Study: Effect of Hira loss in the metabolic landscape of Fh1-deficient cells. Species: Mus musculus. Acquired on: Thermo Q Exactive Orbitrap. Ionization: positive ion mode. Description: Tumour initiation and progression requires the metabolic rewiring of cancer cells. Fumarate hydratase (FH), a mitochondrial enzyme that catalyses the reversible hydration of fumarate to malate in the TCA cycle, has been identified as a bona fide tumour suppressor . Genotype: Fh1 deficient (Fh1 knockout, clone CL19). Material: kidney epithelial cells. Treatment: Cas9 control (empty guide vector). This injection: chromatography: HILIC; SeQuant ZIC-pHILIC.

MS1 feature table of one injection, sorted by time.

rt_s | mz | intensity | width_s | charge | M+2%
414 | 212.078 | 6.9e5 | 42 | - | -
414 | 182.072 | 4.8e5 | 14 | - | -
414 | 162.105 | 4.8e5 | 10 | - | -
414 | 226.107 | 4.3e5 | 165 | - | -
414 | 180.102 | 3.9e5 | 13 | - | -
414 | 212.072 | 3.8e5 | 15 | - | -
414 | 229.118 | 3.4e5 | 21 | - | -
414 | 224.185 | 2.6e5 | 10 | - | -
414 | 117.066 | 2.4e5 | 7 | - | -
414 | 213.112 | 2.4e5 | 67 | - | -
414 | 402.249 | 2.2e5 | 6 | - | -
414 | 421.232 | 2.1e5 | 21 | - | -
414 | 148.042 | 2.0e5 | 20 | - | -
414 | 760.582 | 2.0e5 | 10 | - | -
414 | 212.013 | 1.9e5 | 10 | - | -
415 | 250.051 | 1.9e6 | 23 | - | -
415 | 212.115 | 4.0e5 | 44 | - | -
415 | 388.196 | 2.6e5 | 12 | - | -
416 | 203.052 | 3.9e5 | 10 | - | -
416 | 396.168 | 3.4e5 | 48 | - | -
416 | 198.113 | 3.4e5 | 68 | - | -
416 | 308.196 | 2.6e5 | 7 | - | -
416 | 252.048 | 2.4e5 | 8 | - | -
416 | 85.028 | 1.9e5 | 12 | - | -
416 | 137.060 | 1.9e5 | 10 | - | -
417 | 276.195 | 6.7e5 | 57 | - | -
417 | 182.088 | 4.7e5 | 21 | - | -
417 | 280.121 | 3.2e5 | 45 | - | -
417 | 206.081 | 2.7e5 | 24 | - | -
417 | 154.086 | 2.2e5 | 19 | - | -
417 | 437.132 | 2.0e5 | 15 | - | -
417 | 366.209 | 2.0e5 | 13 | - | -
418 | 98.984 | 4.5e5 | 22 | - | -
418 | 302.070 | 3.7e5 | 17 | - | -
418 | 170.081 | 2.8e5 | 5 | - | -
418 | 145.049 | 2.8e5 | 13 | - | -
418 | 182.092 | 2.7e5 | 21 | - | -
419 | 182.074 | 5.7e5 | 12 | - | -
419 | 438.178 | 3.3e5 | 14 | - | -
419 | 91.054 | 3.0e5 | 15 | - | -
419 | 225.123 | 2.0e5 | 52 | - | -
420 | 118.065 | 6.6e5 | 25 | - | -
420 | 163.109 | 3.5e5 | 16 | - | -
420 | 102.091 | 2.8e5 | 19 | - | -
420 | 174.033 | 2.3e5 | 9 | - | -
422 | 147.044 | 1.9e6 | 24 | 1 | -
422 | 223.107 | 1.2e6 | 25 | 1 | -
422 | 82.052 | 6.7e5 | 114 | - | -
422 | 183.078 | 5.6e5 | 29 | - | -
422 | 121.065 | 3.7e5 | 21 | - | -
422 | 87.044 | 3.0e5 | 13 | - | -
422 | 292.035 | 2.9e5 | 36 | - | -
422 | 164.070 | 2.8e5 | 17 | - | -
422 | 421.199 | 2.5e5 | 6 | - | -
422 | 209.069 | 2.0e5 | 19 | - | -
423 | 226.045 | 3.9e5 | 16 | - | -
423 | 218.102 | 3.1e5 | 13 | - | -
423 | 204.063 | 2.0e5 | 9 | - | -
424 | 182.073 | 5.2e5 | 22 | - | -
424 | 158.154 | 4.7e5 | 32 | - | -
424 | 212.138 | 1.9e5 | 8 | - | -
425 | 422.183 | 4.3e5 | 42 | - | -
426 | 193.095 | 6.6e5 | 24 | - | -
427 | 88.076 | 1.1e6 | 15 | - | -
427 | 212.057 | 2.5e5 | 7 | - | -
427 | 369.213 | 2.2e5 | 10 | - | -
427 | 244.133 | 1.9e5 | 16 | - | -
429 | 212.075 | 3.4e5 | 15 | - | -
431 | 160.133 | 1.6e6 | 21 | 1 | -
431 | 178.122 | 5.2e5 | 27 | - | -
432 | 212.130 | 3.1e5 | 38 | - | -
432 | 212.063 | 2.8e5 | 5 | - | -
432 | 79.228 | 2.5e5 | 12 | - | -
434 | 79.450 | 2.5e5 | 9 | - | -
434 | 123.091 | 1.9e5 | 10 | - | -
436 | 174.992 | 2.2e5 | 9 | - | -
437 | 104.070 | 1.7e6 | 5 | - | -
437 | 98.984 | 2.9e5 | 19 | - | -
437 | 308.090 | 2.7e5 | 26 | - | -
439 | 150.058 | 2.7e5 | 24 | - | -
439 | 300.201 | 2.0e5 | 10 | - | -
441 | 144.102 | 7.0e5 | 19 | - | -
445 | 339.047 | 2.3e5 | 5 | - | -
446 | 389.055 | 4.5e5 | 26 | - | -
447 | 79.006 | 4.5e5 | 16 | - | -
448 | 723.050 | 2.6e5 | 19 | - | -
450 | 393.050 | 9.5e5 | 27 | - | -
450 | 395.047 | 5.8e5 | 22 | - | -
450 | 166.086 | 4.8e5 | 79 | - | -
452 | 554.055 | 9.4e5 | 23 | 1 | -
452 | 450.047 | 7.2e5 | 24 | - | -
452 | 144.065 | 5.4e5 | 46 | - | -
452 | 79.672 | 2.6e5 | 10 | - | -
453 | 707.074 | 1.6e6 | 28 | - | -
453 | 714.063 | 1.6e6 | 20 | - | -
453 | 716.059 | 1.0e6 | 19 | - | -
453 | 605.061 | 9.4e5 | 26 | - | -
453 | 495.062 | 9.0e5 | 27 | - | -
453 | 662.059 | 6.6e5 | 26 | - | -
453 | 283.049 | 6.4e5 | 26 | - | -
